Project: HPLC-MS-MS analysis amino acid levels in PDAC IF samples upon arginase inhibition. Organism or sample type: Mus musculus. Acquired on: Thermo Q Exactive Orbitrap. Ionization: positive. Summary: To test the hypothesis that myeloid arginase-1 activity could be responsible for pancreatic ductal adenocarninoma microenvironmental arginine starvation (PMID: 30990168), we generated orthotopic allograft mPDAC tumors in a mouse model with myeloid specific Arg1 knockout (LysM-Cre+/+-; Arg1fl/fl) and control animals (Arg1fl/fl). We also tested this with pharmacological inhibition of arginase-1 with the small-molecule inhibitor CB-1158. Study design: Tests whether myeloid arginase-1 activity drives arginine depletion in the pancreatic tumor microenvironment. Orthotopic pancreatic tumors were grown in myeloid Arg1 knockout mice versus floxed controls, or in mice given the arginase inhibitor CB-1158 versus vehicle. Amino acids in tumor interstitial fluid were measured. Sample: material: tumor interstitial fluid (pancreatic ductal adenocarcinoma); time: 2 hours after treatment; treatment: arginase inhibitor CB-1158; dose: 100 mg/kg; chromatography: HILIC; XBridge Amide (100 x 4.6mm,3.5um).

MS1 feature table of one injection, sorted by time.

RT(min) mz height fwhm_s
11.19 196.952 9.2e4 77
11.19 155.087 8.7e4 65
11.19 341.987 5.6e4 59
11.19 324.158 4.5e4 59
11.19 302.243 4.4e4 64
11.19 281.985 3.3e4 64
11.19 200.996 2.8e4 50
11.21 237.978 2.0e5 71
11.21 147.078 1.4e5 38
11.21 184.045 6.0e4 20
11.21 172.119 4.6e4 79
11.21 395.195 3.3e4 56
11.21 184.103 2.9e4 44
11.29 417.864 2.7e4 11
11.31 434.891 8.6e4 14
11.34 123.055 7.5e5 17
11.34 153.090 2.6e5 64
11.34 127.123 1.1e5 84
11.34 262.050 7.9e4 53
11.34 422.195 3.4e4 47
11.34 152.070 3.1e4 70
11.36 473.263 8.7e4 6
11.36 184.089 3.1e4 44
11.36 170.117 3.0e4 49
11.36 221.149 2.9e4 17
11.39 88.112 2.7e4 45
11.41 182.025 3.1e4 62
11.44 149.128 3.1e5 17
11.44 117.113 2.3e5 65
11.44 286.248 1.8e5 61
11.44 225.132 5.0e4 27
11.44 351.157 4.4e4 55
11.44 247.209 4.4e4 67
11.44 138.116 4.2e4 12
11.44 207.124 3.4e4 49
11.44 244.190 3.3e4 92
11.44 241.106 3.2e4 20
11.44 388.253 3.2e4 47
11.44 165.113 2.8e4 73
11.44 265.212 2.8e4 52
